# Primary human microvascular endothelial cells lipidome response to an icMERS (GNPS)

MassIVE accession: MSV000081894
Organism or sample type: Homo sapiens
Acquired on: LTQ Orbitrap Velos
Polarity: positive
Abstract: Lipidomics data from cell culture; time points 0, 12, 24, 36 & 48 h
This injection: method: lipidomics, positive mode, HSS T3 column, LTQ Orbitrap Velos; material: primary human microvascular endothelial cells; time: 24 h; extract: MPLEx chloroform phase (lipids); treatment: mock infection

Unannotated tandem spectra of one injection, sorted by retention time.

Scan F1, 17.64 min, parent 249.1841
picco 109.1008 int. 67
picco 123.1164 int. 28
picco 135.0802 int. 124
picco 137.1321 int. 18
picco 147.0802 int. 47
picco 149.0594 int. 22
picco 149.0958 int. 62
picco 151.0751 int. 126
picco 161.0960 int. 42
picco 163.1116 int. 25
picco 165.0907 int. 122
picco 175.1114 int. 121
picco 179.1064 int. 46
picco 189.1274 int. 20
picco 193.1220 int. 55
picco 231.1738 int. 62
picco 231.2104 int. 20
picco 249.1845 int. 999

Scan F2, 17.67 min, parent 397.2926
picco 271.1253 int. 999
picco 275.2271 int. 48
picco 291.2353 int. 31
picco 309.3173 int. 32
picco 337.3301 int. 31
picco 351.2781 int. 74
picco 355.2476 int. 118
picco 361.2493 int. 32
picco 379.2862 int. 241

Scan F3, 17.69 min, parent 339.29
picco 109.0930 int. 31
picco 140.0885 int. 34
picco 155.1454 int. 31
picco 279.2121 int. 48
picco 281.3008 int. 39
picco 283.1718 int. 186
picco 293.2622 int. 278
picco 303.2720 int. 73
picco 321.2906 int. 999
picco 322.2340 int. 41

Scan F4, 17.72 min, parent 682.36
picco 255.2252 int. 144
picco 637.3500 int. 999
picco 664.6995 int. 61
picco 665.5485 int. 765
picco 673.7961 int. 66

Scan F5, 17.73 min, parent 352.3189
picco 95.0851 int. 290
picco 97.1007 int. 65
picco 109.1009 int. 251
picco 121.1009 int. 56
picco 123.1166 int. 213
picco 135.1166 int. 64
picco 137.1323 int. 107
picco 141.1273 int. 74
picco 142.1588 int. 97
picco 151.1479 int. 65
picco 161.1324 int. 71
picco 195.1740 int. 47
picco 251.2001 int. 47
picco 299.2734 int. 57
picco 307.2988 int. 97
picco 317.2835 int. 207
picco 335.2939 int. 999
picco 352.3222 int. 177

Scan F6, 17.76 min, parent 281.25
picco 111.0840 int. 57
picco 123.1052 int. 100
picco 137.0931 int. 89
picco 151.1357 int. 114
picco 155.1039 int. 69
picco 165.1736 int. 90
picco 169.1279 int. 71
picco 179.1472 int. 92
picco 183.2156 int. 95
picco 197.1543 int. 102
picco 205.1494 int. 73
picco 207.1441 int. 219
picco 211.1349 int. 77
picco 225.1574 int. 78
picco 235.2421 int. 356
picco 245.2169 int. 253
picco 263.2297 int. 999
picco 264.2355 int. 122

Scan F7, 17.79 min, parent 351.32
picco 109.1127 int. 135
picco 123.0838 int. 61
picco 137.1368 int. 33
picco 149.1475 int. 39
picco 151.1570 int. 158
picco 177.2021 int. 37
picco 193.2124 int. 46
picco 219.2597 int. 35
picco 293.1902 int. 49
picco 295.2472 int. 57
picco 305.2586 int. 41
picco 315.3104 int. 177
picco 333.3268 int. 999
picco 334.3472 int. 74

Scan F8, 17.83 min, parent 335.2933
picco 170.0604 int. 34
picco 212.2141 int. 35
picco 226.2516 int. 36
picco 252.3106 int. 51
picco 254.2305 int. 33
picco 266.3157 int. 39
picco 280.2772 int. 43
picco 301.2983 int. 352
picco 318.3180 int. 137
picco 319.3452 int. 999

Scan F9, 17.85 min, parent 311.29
picco 95.0893 int. 239
picco 109.1229 int. 455
picco 111.1004 int. 117
picco 123.1135 int. 337
picco 125.1071 int. 119
picco 127.1092 int. 167
picco 137.0847 int. 276
picco 149.0899 int. 137
picco 151.1251 int. 999
picco 165.1572 int. 470
picco 177.1371 int. 106
picco 179.1809 int. 223
picco 191.1564 int. 276
picco 205.1740 int. 141
picco 233.2067 int. 228
picco 249.2367 int. 121
picco 275.2722 int. 823
picco 293.2359 int. 677

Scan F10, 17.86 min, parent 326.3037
picco 284.2944 int. 143
picco 298.3098 int. 868
picco 326.3048 int. 999

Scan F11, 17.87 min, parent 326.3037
picco 183.0853 int. 241
picco 270.2545 int. 30
picco 284.2919 int. 118
picco 298.3290 int. 999
picco 308.3177 int. 250
picco 309.2737 int. 270

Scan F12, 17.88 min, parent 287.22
picco 109.0701 int. 67
picco 135.1565 int. 144
picco 149.0763 int. 123
picco 161.0747 int. 82
picco 163.2069 int. 116
picco 175.1577 int. 115
picco 177.1111 int. 79
picco 189.1632 int. 98
picco 191.1605 int. 94
picco 203.1565 int. 220
picco 213.1117 int. 98
picco 217.2366 int. 111
picco 229.2791 int. 76
picco 231.2103 int. 262
picco 243.1742 int. 72
picco 259.2642 int. 95
picco 269.2368 int. 999
picco 270.3348 int. 65

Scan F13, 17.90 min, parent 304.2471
picco 135.1803 int. 62
picco 143.1553 int. 88
picco 149.0671 int. 78
picco 150.1064 int. 70
picco 178.1381 int. 127
picco 191.1151 int. 95
picco 192.1036 int. 128
picco 202.0794 int. 108
picco 219.2206 int. 69
picco 220.2045 int. 77
picco 230.2557 int. 84
picco 234.1821 int. 119
picco 247.2545 int. 63
picco 262.2546 int. 60
picco 269.2148 int. 104
picco 276.1498 int. 61
picco 286.2072 int. 999
picco 287.1645 int. 573

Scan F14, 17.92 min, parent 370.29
picco 227.1030 int. 915
picco 353.2622 int. 999

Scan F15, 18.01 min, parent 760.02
picco 184.0900 int. 86
picco 227.2201 int. 205
picco 309.3596 int. 380
picco 547.4178 int. 179
picco 593.4874 int. 73
picco 647.4980 int. 239
picco 648.5975 int. 97
picco 654.9528 int. 73
picco 675.3818 int. 145
picco 699.6536 int. 116
picco 721.4690 int. 78
picco 729.9921 int. 557
picco 730.6809 int. 166
picco 741.6676 int. 143
picco 742.8171 int. 407
picco 743.6129 int. 999
picco 751.3826 int. 178
picco 752.0423 int. 570

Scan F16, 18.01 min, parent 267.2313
picco 95.0851 int. 409
picco 109.1009 int. 485
picco 113.0594 int. 363
picco 123.1167 int. 474
picco 137.0959 int. 144
picco 137.1323 int. 618
picco 141.0907 int. 177
picco 151.1479 int. 302
picco 165.1270 int. 271
picco 165.1637 int. 169
picco 179.1430 int. 247
picco 183.1377 int. 430
picco 191.1793 int. 136
picco 193.1583 int. 137
picco 221.2264 int. 170
picco 231.2103 int. 172
picco 249.2211 int. 525
picco 267.2313 int. 999

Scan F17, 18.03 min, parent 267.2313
picco 97.1065 int. 43
picco 109.0623 int. 74
picco 111.1386 int. 48
picco 123.0913 int. 121
picco 137.1205 int. 128
picco 141.0800 int. 47
picco 151.1337 int. 118
picco 155.0753 int. 42
picco 165.1190 int. 139
picco 169.0822 int. 70
picco 183.1071 int. 192
picco 191.2007 int. 56
picco 193.1835 int. 51
picco 197.1258 int. 58
picco 211.1399 int. 59
picco 221.2192 int. 182
picco 231.2263 int. 169
picco 249.2102 int. 999

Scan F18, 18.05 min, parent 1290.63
picco 654.3784 int. 315
picco 882.3602 int. 999
picco 888.7630 int. 369
picco 916.5913 int. 548
picco 972.4003 int. 897
picco 999.8919 int. 213
picco 1062.6324 int. 291
picco 1106.6342 int. 240
picco 1125.5814 int. 275
picco 1132.8895 int. 923
picco 1144.4447 int. 391
picco 1146.4730 int. 336
picco 1174.8782 int. 350
picco 1202.5240 int. 533
picco 1214.7213 int. 215
picco 1227.7750 int. 256
picco 1246.7351 int. 378
picco 1273.9963 int. 343

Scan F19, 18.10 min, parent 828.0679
picco 255.3036 int. 57
picco 339.9684 int. 446
picco 453.9940 int. 999
picco 635.5401 int. 67
picco 759.5700 int. 72
picco 809.8804 int. 49
picco 811.0414 int. 551
picco 811.7136 int. 90
picco 819.3307 int. 48

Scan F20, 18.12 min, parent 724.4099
picco 171.2023 int. 497
picco 255.2053 int. 239
picco 539.5251 int. 134
picco 573.4736 int. 136
picco 582.5742 int. 93
picco 589.6678 int. 127
picco 637.4847 int. 128
picco 638.4210 int. 379
picco 648.4774 int. 98
picco 661.4792 int. 191
picco 664.5834 int. 183
picco 666.4906 int. 160
picco 677.4086 int. 113
picco 679.1641 int. 102
picco 689.4281 int. 999
picco 706.6437 int. 513
picco 707.5931 int. 697
picco 716.0637 int. 118

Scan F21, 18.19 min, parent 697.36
picco 305.3714 int. 37
picco 323.3807 int. 185
picco 340.0413 int. 58
picco 355.2419 int. 53
picco 419.2819 int. 36
picco 565.4200 int. 168
picco 574.4732 int. 56
picco 582.4067 int. 54
picco 591.0191 int. 565
picco 592.3094 int. 44
picco 599.5774 int. 46
picco 611.4420 int. 35
picco 637.2983 int. 153
picco 638.5677 int. 86
picco 639.3688 int. 999
picco 669.5267 int. 98
picco 679.6658 int. 193
picco 680.5324 int. 206

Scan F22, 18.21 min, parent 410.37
picco 130.0872 int. 66
picco 288.1293 int. 86
picco 289.2102 int. 55
picco 351.2026 int. 37
picco 352.2715 int. 220
picco 353.3085 int. 38
picco 354.3048 int. 75
picco 364.3338 int. 81
picco 365.3388 int. 89
picco 369.0743 int. 165
picco 374.2863 int. 101
picco 392.3035 int. 999
picco 393.2675 int. 287

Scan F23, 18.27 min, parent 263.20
picco 95.0850 int. 35
picco 97.1007 int. 44
picco 109.1008 int. 41
picco 123.1165 int. 83
picco 135.0802 int. 153
picco 147.0802 int. 40
picco 149.0958 int. 74
picco 151.0750 int. 134
picco 161.0958 int. 78
picco 163.1117 int. 23
picco 165.0907 int. 100
picco 175.1114 int. 175
picco 177.1270 int. 19
picco 179.1064 int. 78
picco 189.1270 int. 53
picco 245.1896 int. 42
picco 245.2261 int. 52
picco 263.1999 int. 999

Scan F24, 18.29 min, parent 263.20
picco 97.1055 int. 69
picco 123.1347 int. 188
picco 135.0963 int. 184
picco 137.1632 int. 72
picco 149.1193 int. 217
picco 151.1256 int. 157
picco 161.1318 int. 125
picco 163.1344 int. 154
picco 165.1945 int. 117
picco 175.1297 int. 342
picco 177.1796 int. 79
picco 179.2050 int. 177
picco 189.1704 int. 126
picco 193.1487 int. 74
picco 203.2258 int. 52
picco 207.2337 int. 58
picco 221.1604 int. 36
picco 245.2171 int. 999

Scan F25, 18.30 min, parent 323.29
picco 109.1252 int. 63
picco 123.1270 int. 103
picco 137.1218 int. 34
picco 151.1905 int. 42
picco 163.1814 int. 36
picco 165.1286 int. 54
picco 177.2241 int. 33
picco 179.1863 int. 30
picco 191.2207 int. 32
picco 197.1629 int. 32
picco 239.1945 int. 33
picco 265.3308 int. 111
picco 267.2494 int. 65
picco 277.2908 int. 34
picco 287.2561 int. 161
picco 305.2693 int. 999
picco 306.2184 int. 31

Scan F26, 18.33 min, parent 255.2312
picco 109.1421 int. 37
picco 123.1473 int. 36
picco 129.1168 int. 43
picco 143.0939 int. 42
picco 157.2030 int. 78
picco 171.1402 int. 139
picco 185.1285 int. 104
picco 195.1238 int. 450
picco 199.1545 int. 168
picco 209.2480 int. 42
picco 213.2488 int. 40
picco 219.1722 int. 272
picco 237.2405 int. 999

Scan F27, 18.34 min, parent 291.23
picco 95.0850 int. 25
picco 109.1008 int. 54
picco 121.1009 int. 21
picco 123.1167 int. 34
picco 137.1322 int. 21
picco 147.1166 int. 39
picco 149.0597 int. 24
picco 149.1323 int. 19
picco 151.1479 int. 19
picco 163.1475 int. 21
picco 179.1068 int. 24
picco 195.1373 int. 17
picco 235.1693 int. 20
picco 245.2258 int. 62
picco 255.2104 int. 48
picco 273.2209 int. 240
picco 273.2569 int. 29
picco 291.2312 int. 999

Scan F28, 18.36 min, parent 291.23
picco 123.1298 int. 31
picco 147.1145 int. 57
picco 149.1430 int. 31
picco 151.1383 int. 54
picco 179.1683 int. 31
picco 195.0795 int. 31
picco 233.1652 int. 30
picco 235.1803 int. 60
picco 245.1953 int. 164
picco 255.2043 int. 134
picco 273.2228 int. 999

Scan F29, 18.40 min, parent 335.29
picco 123.1013 int. 109
picco 131.1349 int. 55
picco 149.0754 int. 61
picco 151.1956 int. 92
picco 165.1813 int. 79
picco 179.2165 int. 65
picco 193.2421 int. 62
picco 207.1933 int. 66
picco 209.1305 int. 80
picco 221.1601 int. 67
picco 223.1525 int. 59
picco 235.2909 int. 79
picco 237.1913 int. 56
picco 265.1494 int. 57
picco 279.2489 int. 91
picco 289.3434 int. 92
picco 299.2525 int. 135
picco 317.3092 int. 999

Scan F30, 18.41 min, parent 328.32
picco 267.2674 int. 58
picco 285.2973 int. 9
picco 298.3073 int. 5
picco 299.3130 int. 59
picco 300.3161 int. 37
picco 310.3097 int. 61
picco 328.3201 int. 999

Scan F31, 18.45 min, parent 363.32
picco 109.0742 int. 80
picco 123.0665 int. 128
picco 137.1479 int. 68
picco 177.2186 int. 107
picco 179.0619 int. 58
picco 195.1064 int. 314
picco 205.2021 int. 72
picco 221.2619 int. 59
picco 235.2324 int. 64
picco 251.1911 int. 74
picco 257.2484 int. 100
picco 277.3195 int. 51
picco 303.3403 int. 77
picco 307.1377 int. 823
picco 319.3639 int. 63
picco 327.3512 int. 131
picco 345.3346 int. 999
picco 346.2977 int. 57

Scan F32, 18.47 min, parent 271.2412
picco 121.0817 int. 130
picco 123.1618 int. 74
picco 135.1484 int. 105
picco 147.1523 int. 266
picco 149.0986 int. 319
picco 161.1098 int. 220
picco 175.1476 int. 327
picco 177.1681 int. 176
picco 187.0878 int. 134
picco 201.1508 int. 275
picco 211.2114 int. 53
picco 215.1368 int. 719
picco 225.1653 int. 55
picco 227.2491 int. 59
picco 229.1841 int. 238
picco 235.2543 int. 80
picco 243.2619 int. 133
picco 253.2314 int. 999

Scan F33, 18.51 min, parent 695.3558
picco 633.7028 int. 39
picco 635.5331 int. 69
picco 637.4861 int. 51
picco 639.3786 int. 101
picco 642.7754 int. 30
picco 664.2923 int. 32
picco 665.2836 int. 52
picco 677.7668 int. 282
picco 678.6235 int. 171
picco 686.7235 int. 999

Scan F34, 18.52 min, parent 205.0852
picco 107.1169 int. 40
picco 109.1195 int. 89
picco 121.0844 int. 31
picco 123.1181 int. 77
picco 131.0529 int. 35
picco 135.0929 int. 308
picco 147.0746 int. 71
picco 149.0740 int. 999
picco 163.1116 int. 95
picco 177.2093 int. 49
picco 187.1663 int. 204

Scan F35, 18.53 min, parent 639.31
picco 582.3507 int. 212
picco 583.2403 int. 999
picco 611.3375 int. 171

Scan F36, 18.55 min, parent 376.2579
picco 99.1316 int. 60
picco 123.1582 int. 67
picco 157.0370 int. 59
picco 163.2073 int. 58
picco 209.1804 int. 115
picco 233.2078 int. 58
picco 292.2809 int. 68
picco 293.3027 int. 448
picco 302.3105 int. 275
picco 303.2853 int. 70
picco 316.3818 int. 108
picco 319.3885 int. 54
picco 320.2098 int. 82
picco 331.3479 int. 54
picco 348.3655 int. 78
picco 357.3798 int. 108
picco 358.3141 int. 999
picco 359.2425 int. 560

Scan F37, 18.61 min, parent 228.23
picco 175.1389 int. 426
picco 192.1851 int. 49
picco 193.1425 int. 991
picco 211.1725 int. 999

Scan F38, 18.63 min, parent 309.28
picco 109.0846 int. 157
picco 123.1129 int. 88
picco 137.1454 int. 55
picco 149.1367 int. 56
picco 151.1512 int. 137
picco 165.1735 int. 127
picco 193.1757 int. 46
picco 221.1305 int. 54
picco 225.1090 int. 43
picco 233.2230 int. 63
picco 251.2035 int. 421
picco 253.1271 int. 76
picco 263.2296 int. 45
picco 267.3221 int. 63
picco 273.2075 int. 222
picco 277.1824 int. 79
picco 291.2371 int. 999
picco 292.2842 int. 41

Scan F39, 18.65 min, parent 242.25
picco 122.8952 int. 40
picco 138.1506 int. 50
picco 141.1583 int. 35
picco 165.1413 int. 55
picco 168.1469 int. 35
picco 171.2005 int. 40
picco 184.1505 int. 65
picco 185.1309 int. 51
picco 187.1892 int. 53
picco 196.1620 int. 193
picco 197.2513 int. 59
picco 200.2049 int. 164
picco 206.2509 int. 124
picco 207.2456 int. 788
picco 214.2070 int. 188
picco 215.2137 int. 41
picco 224.1739 int. 999
picco 225.1356 int. 851

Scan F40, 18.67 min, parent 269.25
picco 95.1248 int. 48
picco 97.0864 int. 53
picco 109.1129 int. 93
picco 123.1121 int. 126
picco 125.1268 int. 44
picco 137.1110 int. 70
picco 149.1879 int. 103
picco 163.1689 int. 67
picco 165.1880 int. 47
picco 167.1661 int. 57
picco 193.1822 int. 52
picco 199.0550 int. 42
picco 211.2505 int. 48
picco 213.1470 int. 41
picco 227.1768 int. 44
picco 233.2253 int. 627
picco 237.2464 int. 46
picco 251.2324 int. 999

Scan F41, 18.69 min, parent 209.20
picco 139.1434 int. 88
picco 148.9917 int. 623
picco 151.1328 int. 50
picco 153.1481 int. 64
picco 167.1068 int. 292
picco 191.1017 int. 999

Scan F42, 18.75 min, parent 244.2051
picco 144.1054 int. 62
picco 159.0600 int. 64
picco 173.8484 int. 56
picco 181.1906 int. 55
picco 185.2034 int. 65
picco 187.1167 int. 55
picco 188.1316 int. 53
picco 189.0838 int. 47
picco 199.2309 int. 37
picco 201.2534 int. 80
picco 202.1847 int. 49
picco 216.0105 int. 104
picco 217.1360 int. 85
picco 226.2599 int. 430
picco 227.1454 int. 999
picco 229.2831 int. 46

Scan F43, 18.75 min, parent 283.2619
picco 95.0850 int. 130
picco 97.1006 int. 69
picco 107.0851 int. 37
picco 109.1008 int. 155
picco 111.1165 int. 46
picco 121.1007 int. 66
picco 123.1165 int. 103
picco 135.1164 int. 70
picco 137.1321 int. 60
picco 149.1321 int. 66
picco 151.1480 int. 43
picco 163.1478 int. 57
picco 177.1634 int. 37
picco 213.1270 int. 93
picco 241.1581 int. 48
picco 247.2419 int. 74
picco 265.2523 int. 72
picco 283.2622 int. 999

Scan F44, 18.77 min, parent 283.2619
picco 95.1072 int. 77
picco 111.0980 int. 41
picco 123.0937 int. 110
picco 125.1450 int. 52
picco 135.1308 int. 44
picco 137.1168 int. 98
picco 149.1655 int. 47
picco 151.1876 int. 66
picco 163.1366 int. 56
picco 167.1817 int. 36
picco 169.1348 int. 35
picco 181.1348 int. 40
picco 191.2402 int. 53
picco 213.1909 int. 55
picco 227.2343 int. 57
picco 241.2309 int. 67
picco 247.2564 int. 380
picco 265.2250 int. 999

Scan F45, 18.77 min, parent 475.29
picco 289.0615 int. 31
picco 307.0722 int. 67
picco 307.1088 int. 81
picco 345.1241 int. 199
picco 363.1393 int. 460
picco 401.1863 int. 387
picco 419.1971 int. 999

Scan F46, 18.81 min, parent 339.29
picco 123.1424 int. 35
picco 151.1652 int. 39
picco 165.1371 int. 37
picco 195.1842 int. 39
picco 265.3316 int. 34
picco 279.3228 int. 37
picco 281.1499 int. 37
picco 283.1806 int. 207
picco 293.2773 int. 343
picco 303.2921 int. 109
picco 304.3188 int. 33
picco 321.3036 int. 999

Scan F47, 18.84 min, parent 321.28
picco 109.0966 int. 86
picco 149.0800 int. 79
picco 151.0549 int. 88
picco 163.1879 int. 71
picco 165.2037 int. 68
picco 181.1210 int. 74
picco 191.1437 int. 70
picco 195.1179 int. 94
picco 209.1183 int. 131
picco 223.2005 int. 72
picco 237.2314 int. 115
picco 251.2037 int. 86
picco 263.1961 int. 149
picco 265.2102 int. 140
picco 275.2983 int. 77
picco 285.2695 int. 109
picco 303.2128 int. 999
picco 304.3190 int. 69

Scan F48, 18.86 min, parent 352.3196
picco 95.0850 int. 305
picco 97.1007 int. 62
picco 109.1008 int. 271
picco 121.1007 int. 66
picco 123.1165 int. 188
picco 135.1166 int. 57
picco 137.1322 int. 114
picco 141.1271 int. 75
picco 142.1587 int. 108
picco 149.1321 int. 47
picco 151.1478 int. 58
picco 161.1321 int. 61
picco 195.1738 int. 54
picco 299.2726 int. 59
picco 307.2987 int. 82
picco 317.2833 int. 224
picco 335.2936 int. 999
picco 352.3218 int. 180

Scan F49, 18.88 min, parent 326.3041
picco 284.2944 int. 98
picco 298.3099 int. 999
picco 326.3038 int. 903

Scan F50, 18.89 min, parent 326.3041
picco 183.1015 int. 31
picco 284.3066 int. 69
picco 291.2765 int. 44
picco 298.3203 int. 999
picco 308.3243 int. 180
picco 309.2929 int. 180

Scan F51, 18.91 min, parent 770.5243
picco 255.2297 int. 214
picco 752.9595 int. 108
picco 753.5883 int. 999

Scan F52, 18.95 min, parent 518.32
picco 104.1066 int. 453
picco 146.9816 int. 35
picco 459.2472 int. 999
picco 518.3201 int. 285

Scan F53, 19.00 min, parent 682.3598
picco 255.2426 int. 149
picco 637.3346 int. 999
picco 664.5915 int. 55
picco 665.4747 int. 799
picco 673.8780 int. 59

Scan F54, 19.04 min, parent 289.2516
picco 107.1266 int. 35
picco 109.1089 int. 41
picco 135.0874 int. 37
picco 149.1573 int. 94
picco 151.1273 int. 47
picco 163.1561 int. 100
picco 175.2012 int. 49
picco 177.1377 int. 77
picco 187.2330 int. 36
picco 191.1431 int. 317
picco 203.1517 int. 45
picco 205.2391 int. 139
picco 215.1384 int. 346
picco 217.1774 int. 138
picco 219.1559 int. 118
picco 231.1802 int. 62
picco 233.1707 int. 299
picco 271.2458 int. 999

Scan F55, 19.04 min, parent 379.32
picco 95.0852 int. 213
picco 109.1009 int. 609
picco 111.1165 int. 156
picco 121.1010 int. 182
picco 123.1166 int. 448
picco 135.1167 int. 169
picco 137.0960 int. 159
picco 137.1324 int. 235
picco 149.1322 int. 281
picco 151.1479 int. 321
picco 163.1480 int. 169
picco 191.1791 int. 144
picco 233.2261 int. 138
picco 257.1534 int. 153
picco 343.2234 int. 324
picco 343.2987 int. 211
picco 361.3093 int. 523
picco 379.3166 int. 999

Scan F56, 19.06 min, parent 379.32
picco 109.0736 int. 35
picco 123.1133 int. 32
picco 151.1674 int. 48
picco 209.0591 int. 40
picco 233.2455 int. 36
picco 235.2020 int. 55
picco 237.2777 int. 35
picco 251.2644 int. 71
picco 257.1974 int. 38
picco 277.2571 int. 38
picco 291.2422 int. 34
picco 305.3732 int. 32
picco 319.3548 int. 40
picco 321.3447 int. 38
picco 333.3417 int. 49
picco 343.2934 int. 151
picco 351.2423 int. 32
picco 361.3493 int. 999

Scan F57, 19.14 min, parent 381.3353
picco 95.0850 int. 175
picco 97.1007 int. 112
picco 109.1008 int. 458
picco 111.0801 int. 99
picco 111.1163 int. 114
picco 121.1008 int. 92
picco 123.1166 int. 320
picco 137.0957 int. 90
picco 137.1322 int. 155
picco 149.0595 int. 157
picco 149.1322 int. 119
picco 151.1478 int. 281
picco 163.1478 int. 159
picco 165.1633 int. 85
picco 191.1791 int. 163
picco 205.1950 int. 81
picco 345.3144 int. 228
picco 363.3248 int. 999

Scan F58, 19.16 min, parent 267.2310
picco 95.0850 int. 829
picco 97.1007 int. 232
picco 109.1008 int. 746
picco 111.1165 int. 202
picco 113.0593 int. 445
picco 123.0802 int. 235
picco 123.1165 int. 708
picco 137.1322 int. 979
picco 141.0906 int. 229
picco 151.1478 int. 491
picco 165.1270 int. 334
picco 165.1635 int. 272
picco 179.1427 int. 402
picco 183.1376 int. 466
picco 221.2260 int. 208
picco 231.2098 int. 205
picco 249.2208 int. 581
picco 267.2312 int. 999

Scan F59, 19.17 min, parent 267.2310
picco 97.1290 int. 35
picco 109.1038 int. 82
picco 111.1530 int. 32
picco 123.1332 int. 111
picco 137.1233 int. 115
picco 141.1072 int. 37
picco 151.1251 int. 97
picco 155.0630 int. 35
picco 165.1492 int. 135
picco 169.1356 int. 53
picco 179.1424 int. 60
picco 183.1668 int. 184
picco 197.1930 int. 72
picco 209.2218 int. 32
picco 211.1733 int. 64
picco 221.2354 int. 187
picco 231.2223 int. 127
picco 249.2476 int. 999

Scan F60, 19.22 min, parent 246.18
picco 121.1362 int. 58
picco 124.0394 int. 116
picco 136.1433 int. 41
picco 148.1363 int. 48
picco 151.1375 int. 136
picco 162.2075 int. 173
picco 171.1346 int. 183
picco 172.8426 int. 86
picco 177.2058 int. 43
picco 188.1905 int. 45
picco 190.1509 int. 513
picco 200.9510 int. 147
picco 202.0744 int. 89
picco 204.2472 int. 48
picco 211.1307 int. 101
picco 218.2574 int. 217
picco 228.2356 int. 384
picco 229.1335 int. 999
